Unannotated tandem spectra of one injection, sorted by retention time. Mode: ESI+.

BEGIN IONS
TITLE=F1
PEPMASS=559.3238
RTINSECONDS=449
557.3453 100
301.1791 37
429.2559 28
209.1150 19
153.0518 16
557.2528 15
513.3599 14
265.1064 14
501.3267 12
430.2562 11
365.2248 10
307.2207 9
331.2149 9
302.1463 8
302.1764 7
267.1165 7
109.1085 6
223.1289 6
348.2466 6
251.1221 5
349.2344 5
248.1253 5
556.3379 5
429.1787 5
217.1612 5
181.0769 5
355.2131 5
127.1107 4
END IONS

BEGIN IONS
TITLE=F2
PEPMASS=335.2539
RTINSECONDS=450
335.2510 100
333.2365 20
331.2125 20
151.1094 18
105.0715 18
305.2551 17
207.1743 16
109.1043 14
149.1353 14
165.1194 12
135.1179 11
133.1007 11
306.2523 11
161.0940 11
107.0900 9
147.1173 9
208.1744 9
153.1207 9
259.2453 8
141.1006 7
165.0738 6
183.0471 6
159.1173 6
177.1649 6
175.1462 6
203.1799 6
161.1381 6
179.1314 6
END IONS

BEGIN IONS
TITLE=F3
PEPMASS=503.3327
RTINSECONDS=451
503.3354 100
225.1125 46
440.2791 26
472.3087 22
464.2865 19
501.3204 18
364.3317 17
331.2212 17
211.0849 15
412.2858 14
473.3180 12
107.0872 12
349.2366 12
201.1638 11
332.2227 11
175.1176 10
226.1134 10
167.0581 10
210.1096 10
501.3718 9
97.0670 8
208.0681 8
474.3221 8
340.2755 7
322.2380 7
159.1152 7
365.3241 7
163.1441 7
END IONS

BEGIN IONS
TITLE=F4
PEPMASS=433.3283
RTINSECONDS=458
401.3129 100
402.3177 23
275.2045 19
239.1211 18
431.3081 11
331.2198 11
373.3199 9
219.1456 8
403.3317 7
233.2056 7
248.2287 6
177.1431 5
276.2113 5
303.2321 4
END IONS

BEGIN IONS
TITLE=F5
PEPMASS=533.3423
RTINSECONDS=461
225.1095 100
533.3417 58
331.2221 45
226.1119 10
239.0899 9
332.2245 7
END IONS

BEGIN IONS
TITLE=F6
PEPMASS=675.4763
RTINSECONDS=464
675.4796 100
673.4597 37
365.2256 14
333.2387 8
672.4500 7
359.2350 7
209.1145 6
361.2590 5
360.2393 4
347.2181 4
389.2515 4
349.2346 4
351.2326 3
363.2019 2
417.2247 2
336.2098 2
334.2518 2
367.2028 2
417.2506 2
418.2356 2
332.2115 2
277.2213 2
107.0864 2
366.2422 2
392.2044 2
503.2823 2
321.1849 2
210.1140 2
END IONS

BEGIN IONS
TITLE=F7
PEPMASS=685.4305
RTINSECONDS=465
685.4312 100
483.3067 20
569.3500 14
669.4272 9
683.4138 9
639.4237 8
682.4273 5
307.2270 5
484.3045 4
298.2126 4
570.3489 4
209.1178 4
225.1107 4
525.3491 4
439.3134 3
377.1878 3
670.4249 3
383.2203 3
640.4301 3
363.2128 3
361.2137 3
193.1248 3
277.2213 3
667.4111 3
485.3111 2
499.3131 2
589.3712 2
682.3624 2
END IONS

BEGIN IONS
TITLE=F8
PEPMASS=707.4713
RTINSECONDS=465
184.0733 100
209.1154 72
265.1427 16
705.4577 14
185.0770 12
707.4626 8
210.1216 6
704.4662 6
END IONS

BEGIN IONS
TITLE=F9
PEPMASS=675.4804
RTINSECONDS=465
675.4799 100
673.4601 36
365.2238 11
672.4473 7
347.2209 5
209.1166 5
333.2390 4
349.2375 4
359.2202 3
363.2159 3
417.2402 3
360.2428 3
389.2532 3
151.1107 2
361.2504 2
307.2069 2
673.3143 2
366.2294 2
350.2430 2
655.4559 2
351.2182 2
348.2184 2
367.2443 2
331.2103 2
489.3480 1
565.3849 1
END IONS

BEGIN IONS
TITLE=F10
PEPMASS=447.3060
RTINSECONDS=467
447.3060 100
331.2200 82
332.2220 24
333.2379 14
209.1105 13
414.3046 12
135.1180 8
430.3316 8
107.0883 8
431.3206 8
121.1044 7
147.1183 7
189.1144 7
159.1015 7
133.1051 7
367.3069 7
445.3414 6
157.0989 6
119.0889 6
125.0957 6
445.2675 6
151.1038 6
167.0514 6
249.2222 6
277.2149 5
171.1221 5
175.1091 5
415.3111 5
END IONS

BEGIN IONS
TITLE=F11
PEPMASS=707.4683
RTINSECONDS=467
209.1148 100
184.0736 66
265.1396 39
705.4517 13
210.1174 10
707.4686 8
704.5585 8
705.5644 7
185.0766 7
704.4530 6
365.2258 5
266.1454 5
225.1104 5
END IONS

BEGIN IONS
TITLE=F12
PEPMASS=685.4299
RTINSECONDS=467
685.4268 100
483.3044 19
484.3093 8
569.3502 8
683.4150 8
585.3439 7
669.4323 5
298.2147 4
225.1130 4
439.3248 3
667.4213 3
682.4222 3
293.2087 3
307.2245 3
209.0989 3
361.1999 3
289.1371 3
525.3242 2
639.4310 2
483.2191 2
501.3167 2
349.2374 2
167.1030 2
570.3497 2
275.2003 2
173.1303 2
109.1029 2
459.2606 2
END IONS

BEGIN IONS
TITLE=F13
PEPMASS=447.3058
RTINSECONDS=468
331.2224 100
447.3068 79
332.2296 22
95.0870 5
209.1113 5
331.1458 4
139.1107 4
END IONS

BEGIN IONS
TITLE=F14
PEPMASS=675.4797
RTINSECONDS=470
675.4775 100
673.4645 39
365.2275 7
209.1142 5
672.4533 4
333.2380 3
347.2167 3
331.2099 3
363.2119 3
273.1944 3
303.2073 2
275.2114 2
489.3497 2
274.2010 2
349.2313 2
655.4564 2
END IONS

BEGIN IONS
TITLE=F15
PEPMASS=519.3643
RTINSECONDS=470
519.3632 100
235.1301 48
305.2053 16
249.1462 10
165.0903 10
291.1916 10
236.1354 9
379.2394 8
179.1037 5
306.2101 5
237.1098 5
222.1226 5
501.3514 4
321.2358 4
277.1722 3
447.2869 3
221.1174 3
380.2392 3
517.3425 3
292.1938 2
377.2162 2
319.2198 2
END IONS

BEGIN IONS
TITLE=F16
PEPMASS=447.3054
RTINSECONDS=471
331.2203 100
447.3050 98
415.3278 26
332.2270 21
139.1184 9
416.3295 7
333.2284 7
105.0694 5
209.1073 5
331.1350 4
END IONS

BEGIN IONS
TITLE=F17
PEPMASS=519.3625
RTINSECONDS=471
519.3622 100
235.1304 50
291.1911 23
165.0894 8
236.1350 8
305.2101 7
365.2255 6
447.2778 5
237.1101 4
249.1469 4
277.1755 4
222.1212 3
179.1047 3
501.3450 3
292.1949 3
379.2419 2
149.0964 2
335.2550 2
END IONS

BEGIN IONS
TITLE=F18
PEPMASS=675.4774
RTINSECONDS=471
675.4797 100
673.4641 55
672.4579 8
365.2280 8
209.1149 7
359.2309 6
363.2134 6
273.1939 5
333.2380 4
347.2111 4
655.4492 3
331.2014 3
387.2449 3
417.2423 3
389.2418 3
275.2060 2
END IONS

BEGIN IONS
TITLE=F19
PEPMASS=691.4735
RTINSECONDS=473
295.1501 100
689.4597 94
209.1141 73
691.4713 59
235.1296 50
277.1375 37
349.2343 22
688.4601 21
347.2195 18
296.1510 16
365.2239 14
367.2431 13
191.1050 12
348.2219 10
265.1415 10
366.2225 10
381.2231 9
487.3410 9
251.1244 8
689.3580 8
210.1212 8
278.1425 8
179.0662 8
221.1144 8
261.1436 7
307.2245 7
237.1096 6
207.1016 6
END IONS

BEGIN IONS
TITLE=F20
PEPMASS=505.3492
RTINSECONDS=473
211.0938 100
505.3425 68
225.1051 17
317.2437 14
503.3272 14
209.1139 14
194.1193 13
332.2303 12
503.2924 11
192.1432 9
197.0969 9
184.0742 8
226.1105 8
212.1022 8
235.1300 8
447.3172 8
502.3171 8
335.2480 7
470.3254 7
177.1404 7
121.0639 7
488.3687 7
195.1000 7
179.1877 7
275.1272 7
95.0720 6
185.1161 6
208.1220 6
END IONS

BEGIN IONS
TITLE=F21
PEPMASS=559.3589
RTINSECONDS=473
559.3520 100
251.1224 88
225.1104 60
209.1120 53
265.1015 49
357.2404 29
331.2164 27
357.2261 22
557.3496 21
419.2620 19
358.2430 18
335.2503 16
223.1326 15
226.1115 15
252.1296 15
557.3925 12
267.1231 12
235.1353 12
349.2074 9
515.4058 9
345.2087 9
217.1965 9
142.1291 9
333.2422 8
556.4284 8
322.2339 8
165.1690 8
347.2197 7
END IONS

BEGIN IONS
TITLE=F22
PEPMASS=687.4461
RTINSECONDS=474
685.4272 100
687.4468 88
209.1155 35
295.1518 27
235.1323 17
684.4359 17
277.1420 15
365.2289 12
483.2984 12
403.2440 12
349.2333 10
569.3246 9
587.3512 9
225.1076 8
348.2340 8
501.3170 8
347.2097 8
589.3618 7
331.2050 7
361.1890 7
670.4406 7
275.1274 7
367.2482 7
291.1172 7
348.2061 7
251.1199 6
303.1557 6
307.2230 6
END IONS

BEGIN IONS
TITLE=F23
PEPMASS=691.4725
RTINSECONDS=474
295.1515 100
691.4745 90
689.4584 88
209.1162 58
235.1280 47
688.4575 27
277.1419 26
349.2360 20
347.2167 16
365.2311 16
251.1246 13
236.1344 12
348.2283 12
296.1542 12
195.1013 10
221.1136 9
279.1171 7
403.2433 7
379.2027 7
367.2242 7
381.2202 7
237.1091 6
264.1295 6
265.1454 6
278.1405 6
179.0674 6
331.2015 5
380.2188 5
END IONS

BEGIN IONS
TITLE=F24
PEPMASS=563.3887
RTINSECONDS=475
563.3907 100
251.1246 48
209.1171 36
335.2526 25
561.3719 23
252.1289 9
560.3735 6
210.1145 6
336.2608 5
267.1144 5
335.2174 4
269.1327 4
281.1297 4
503.3500 3
560.4283 3
332.2306 3
181.1343 3
95.0847 3
253.1396 3
222.1183 3
147.1090 3
250.1779 3
152.0702 2
376.2477 2
223.1280 2
251.0585 2
292.1463 2
267.0861 2
END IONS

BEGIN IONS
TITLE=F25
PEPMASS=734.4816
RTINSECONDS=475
184.0731 100
532.3618 87
734.4889 40
209.1155 39
434.2476 38
533.3470 25
732.4734 20
731.4660 17
331.2273 16
235.1309 13
195.1003 12
435.2542 11
225.1109 11
420.2311 11
224.1234 10
376.2463 10
309.2395 9
549.3566 9
548.3480 9
531.3267 8
277.2160 8
278.1385 8
210.1150 6
448.2664 6
436.2577 6
278.2166 6
388.2509 6
349.2490 6
END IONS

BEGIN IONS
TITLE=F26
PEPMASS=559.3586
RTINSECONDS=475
209.1154 100
251.1262 83
559.3617 71
225.1103 27
331.2248 26
265.1027 20
235.1263 17
335.2519 16
252.1240 12
557.3533 12
249.1079 11
357.2301 11
375.2485 10
322.2406 9
95.0879 9
210.1263 9
109.0952 9
229.1391 8
131.0846 7
221.1154 7
247.0986 7
358.2384 7
141.0736 7
332.2406 7
186.0976 6
141.0150 6
556.3701 6
331.1574 6
END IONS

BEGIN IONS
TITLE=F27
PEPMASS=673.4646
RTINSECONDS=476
673.4632 100
671.4491 29
209.1154 11
473.2869 8
365.2292 8
363.2106 6
387.2481 4
333.2404 4
347.2140 4
349.2365 3
670.4462 2
489.3504 2
671.3181 2
364.2123 2
655.4510 2
361.2013 2
367.2402 2
573.3732 1
389.2630 1
575.3952 1
249.1500 1
475.2920 1
366.2329 1
210.1168 1
END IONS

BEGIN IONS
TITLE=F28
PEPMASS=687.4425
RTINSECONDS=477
687.4442 100
209.1157 77
685.4319 55
275.1251 46
295.1506 22
347.2158 22
501.3140 16
587.3582 15
669.4321 15
684.4354 12
345.1995 11
277.1400 11
527.3696 11
349.2346 11
483.3083 10
503.3156 10
210.1195 9
235.1301 9
265.1326 8
367.2452 8
365.2313 8
569.3478 8
589.3712 8
251.1266 8
307.2217 7
571.3604 7
379.2101 7
348.2200 7
END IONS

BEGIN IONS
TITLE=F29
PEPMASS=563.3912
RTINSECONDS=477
563.3906 100
251.1255 59
209.1138 41
335.2534 26
561.3753 18
331.2208 10
252.1263 9
447.3106 9
210.1162 8
267.1163 6
275.1607 5
349.2397 5
560.3661 5
235.1347 5
336.2538 4
140.0671 4
375.2469 4
519.3961 4
560.2244 4
333.2261 3
561.2697 3
269.1455 3
349.2016 3
207.1359 3
335.1795 3
331.1662 3
166.1233 3
281.1410 3
END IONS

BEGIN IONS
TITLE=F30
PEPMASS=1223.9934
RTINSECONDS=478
423.3207 100
441.3316 31
424.3242 29
442.3355 9
823.6567 7
425.3282 4
END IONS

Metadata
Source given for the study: animalia
Acquired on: maXis
Preparation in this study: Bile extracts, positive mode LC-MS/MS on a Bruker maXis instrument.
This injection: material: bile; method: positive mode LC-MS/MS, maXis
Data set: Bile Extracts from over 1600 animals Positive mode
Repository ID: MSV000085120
